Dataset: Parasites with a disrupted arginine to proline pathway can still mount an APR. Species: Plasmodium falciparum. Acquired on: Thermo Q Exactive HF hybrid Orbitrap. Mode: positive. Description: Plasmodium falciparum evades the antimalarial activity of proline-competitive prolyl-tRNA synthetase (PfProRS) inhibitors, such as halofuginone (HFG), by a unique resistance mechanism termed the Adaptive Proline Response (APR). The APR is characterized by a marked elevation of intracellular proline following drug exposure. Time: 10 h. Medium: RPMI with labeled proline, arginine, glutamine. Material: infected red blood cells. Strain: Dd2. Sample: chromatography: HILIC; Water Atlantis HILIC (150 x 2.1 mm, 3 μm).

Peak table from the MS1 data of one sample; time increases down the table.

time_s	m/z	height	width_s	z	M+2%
186	338.049	5.4e5	20	-	-
186	683.193	4.5e5	12	1	30
186	347.123	4.3e5	8	-	-
186	100.075	2.9e6	2	-	-
187	250.987	1.7e6	2	-	-
187	192.051	8.2e5	6	-	-
187	118.065	5.0e5	7	-	-
187	113.034	4.5e5	5	1	-
187	100.075	2.8e6	2	-	-
188	165.112	5.4e5	1	-	-
189	74.352	6.5e5	2	-	-
189	196.169	3.0e6	3	-	-
189	674.133	6.4e5	5	1	31
190	697.209	9.4e5	5	1	-
190	158.027	1.2e6	3	-	-
191	74.352	9.3e5	2	-	-
191	198.185	3.5e6	2	-	-
191	195.087	6.8e5	2	-	-
192	216.085	6.9e5	25	-	-
193	74.352	1.2e6	5	-	-
194	158.027	1.1e6	2	-	-
194	653.141	1.2e6	18	-	-
194	102.128	4.5e5	1	-	-
194	198.185	3.5e6	3	1	-
194	196.169	2.7e6	5	-	-
194	100.075	2.6e6	2	-	-
194	74.096	4.2e5	6	-	-
195	158.027	1.1e6	2	-	-
196	667.183	3.1e6	26	-	-
196	196.169	2.5e6	4	-	-
196	74.352	1.5e6	4	-	-
196	154.042	7.2e5	20	-	-
196	74.463	5.1e5	7	-	-
196	154.044	4.6e5	20	2	-
196	74.574	4.5e5	15	-	-
196	167.293	4.2e5	26	2	-
196	74.574	4.0e5	22	-	-
196	100.075	2.7e6	3	-	-
196	615.183	1.9e6	20	-	-
196	657.202	6.9e5	15	-	-
197	198.185	3.4e6	2	-	-
197	668.187	1.3e6	26	-	-
197	673.182	1.2e6	25	-	-
197	650.156	7.5e5	21	-	-
197	74.463	5.4e5	5	-	-
198	158.027	1.2e6	5	-	-
198	198.185	3.6e6	1	-	-
199	198.185	3.4e6	2	-	-
200	196.169	2.3e6	1	-	-
202	158.027	1.2e6	3	-	-
202	198.185	3.4e6	2	-	-
202	74.352	1.3e6	8	-	-
202	125.090	1.2e6	1	-	-
202	102.128	4.8e5	5	-	-
203	100.075	2.7e6	7	-	-
204	668.145	6.2e5	23	-	-
204	158.027	1.1e6	1	-	-
205	125.090	1.4e6	3	1	-
205	102.128	4.7e5	3	-	-
205	199.189	4.7e5	1	-	-
205	158.027	1.1e6	1	-	-
205	195.087	7.0e5	14	-	-
205	216.085	6.7e5	10	-	-
205	141.000	4.8e5	29	-	-
206	74.352	1.1e6	7	-	-
206	667.139	8.1e5	27	-	-
206	118.065	4.8e5	2	-	-
207	698.212	3.8e5	16	-	-
207	74.352	1.1e6	7	-	-
207	195.087	7.5e5	2	-	-
207	666.132	6.7e5	24	-	-
208	102.128	5.8e5	3	-	-
208	196.169	2.6e6	7	-	-
208	158.027	9.0e5	1	-	-
208	187.225	4.7e5	1	-	-
208	100.075	2.8e6	4	-	-
209	74.464	3.8e5	3	-	-
209	118.065	5.5e5	2	-	-
209	158.027	1.1e6	1	-	-
210	74.096	3.8e5	8	-	-
210	114.091	2.2e6	1	-	-
210	118.065	5.0e5	2	-	-
211	158.027	1.3e6	6	-	-
211	102.128	6.8e5	3	-	-
211	216.085	5.5e5	4	-	-
211	125.090	9.4e5	3	1	-
211	195.087	8.3e5	2	-	-
211	196.169	2.8e6	2	-	-
212	74.352	8.4e5	10	-	-
212	187.225	5.8e5	2	-	-
212	100.075	3.1e6	3	-	-
213	196.169	2.8e6	3	-	-
213	125.091	6.9e5	2	-	-
214	125.090	6.8e5	1	-	-
214	195.088	8.3e5	2	-	-
214	674.133	7.4e5	16	1	-
214	102.128	6.7e5	7	-	-
215	74.096	4.2e5	4	-	-
215	196.169	2.9e6	2	-	-
215	115.095	3.7e6	3	-	-
215	100.075	3.0e6	4	-	-
217	198.185	3.6e6	1	-	-
217	195.088	8.2e5	3	-	-
218	196.169	2.8e6	1	-	-
218	100.075	2.7e6	6	-	-
218	74.096	4.0e5	4	-	-
218	118.065	6.1e5	9	-	-
219	196.169	2.9e6	3	-	-
220	158.027	1.0e6	2	-	-
220	102.128	6.7e5	2	-	-
221	227.175	7.2e5	10	-	-
222	158.027	1.0e6	2	-	-
222	195.087	8.7e5	2	-	-
222	196.169	2.8e6	4	-	-
223	195.087	7.6e5	1	-	-
223	118.065	6.3e5	4	-	-
223	114.089	5.2e5	5	-	-
223	102.128	6.7e5	4	-	-
224	195.087	8.1e5	1	-	-
225	158.027	1.1e6	3	-	-
225	216.085	6.6e5	23	-	-
225	74.096	4.3e5	4	-	-
227	100.075	2.6e6	1	-	-
227	102.128	5.9e5	23	-	-
228	158.027	9.6e5	1	-	-
229	158.027	1.1e6	2	-	-
229	100.075	3.0e6	5	-	-
230	124.039	4.3e5	8	-	-
230	196.169	2.7e6	5	1	-
230	123.055	1.5e6	1	-	-
231	195.087	8.3e5	3	-	-
232	196.169	2.7e6	3	-	-
232	118.065	4.9e5	3	-	-
232	158.027	1.0e6	2	-	-
232	125.090	1.4e6	16	-	-
232	115.095	6.2e5	2	-	-
233	314.087	4.5e5	9	-	-
233	673.694	4.6e5	22	2	-
234	141.000	4.2e5	17	-	-
234	100.075	2.9e6	2	-	-
234	158.027	1.2e6	4	-	-
234	198.185	3.6e6	1	-	-
235	250.987	1.3e6	28	1	-
236	100.075	2.8e6	2	-	-
236	196.169	2.8e6	4	-	-
237	100.075	2.7e6	2	-	-
237	632.170	1.5e6	7	1	9
237	685.173	1.1e6	6	1	26
237	199.188	5.1e5	6	-	-
237	158.027	9.8e5	3	-	-
237	216.085	5.7e5	2	-	-
237	118.065	4.9e5	3	-	-
239	196.169	2.6e6	2	-	-
239	198.185	3.6e6	3	-	-
239	692.227	1.4e6	6	1	11
239	745.231	9.0e5	6	1	31
239	195.088	8.1e5	2	-	-
239	118.065	4.5e5	1	-	-
240	114.091	2.7e6	1	-	-
240	196.169	2.7e6	1	-	-
240	151.096	1.5e6	1	-	-
241	100.075	2.9e6	4	-	-
241	118.065	4.7e5	3	-	-
241	216.085	6.2e5	7	-	-
241	151.096	1.5e6	1	-	-
242	177.043	4.0e5	24	-	-
242	100.075	2.7e6	1	-	-
242	196.169	2.6e6	3	-	-
242	114.091	2.5e6	9	-	-
244	100.075	2.7e6	3	-	-
244	195.087	7.7e5	14	-	-
245	196.169	2.6e6	2	-	-
245	118.065	4.9e5	3	-	-
245	279.093	1.1e6	14	-	-
245	179.040	3.9e5	23	-	-
245	194.067	6.1e5	6	-	-
246	216.085	5.2e5	1	-	-
246	198.185	3.6e6	2	-	-
246	177.043	4.1e5	5	-	-
246	179.040	4.0e5	3	-	-
247	100.075	2.7e6	3	-	-
247	196.169	2.5e6	2	-	-
247	158.027	1.2e6	4	-	-
248	196.169	2.6e6	2	1	-
248	151.096	1.6e6	4	-	-
249	100.075	2.7e6	1	-	-
249	118.065	5.9e5	6	-	-
249	141.000	5.6e5	12	-	-
250	100.075	2.8e6	4	-	-
250	250.987	1.2e6	8	-	-
250	179.040	4.2e5	6	-	-
250	198.185	3.7e6	6	-	-
250	196.169	2.5e6	3	-	-
251	279.093	1.1e6	28	1	-
251	194.067	5.2e5	2	-	-
252	100.075	2.6e6	2	-	-
253	187.225	1.9e6	2	-	-
253	141.000	4.7e5	7	-	-
253	158.027	1.1e6	1	-	-
253	100.075	2.5e6	3	-	-
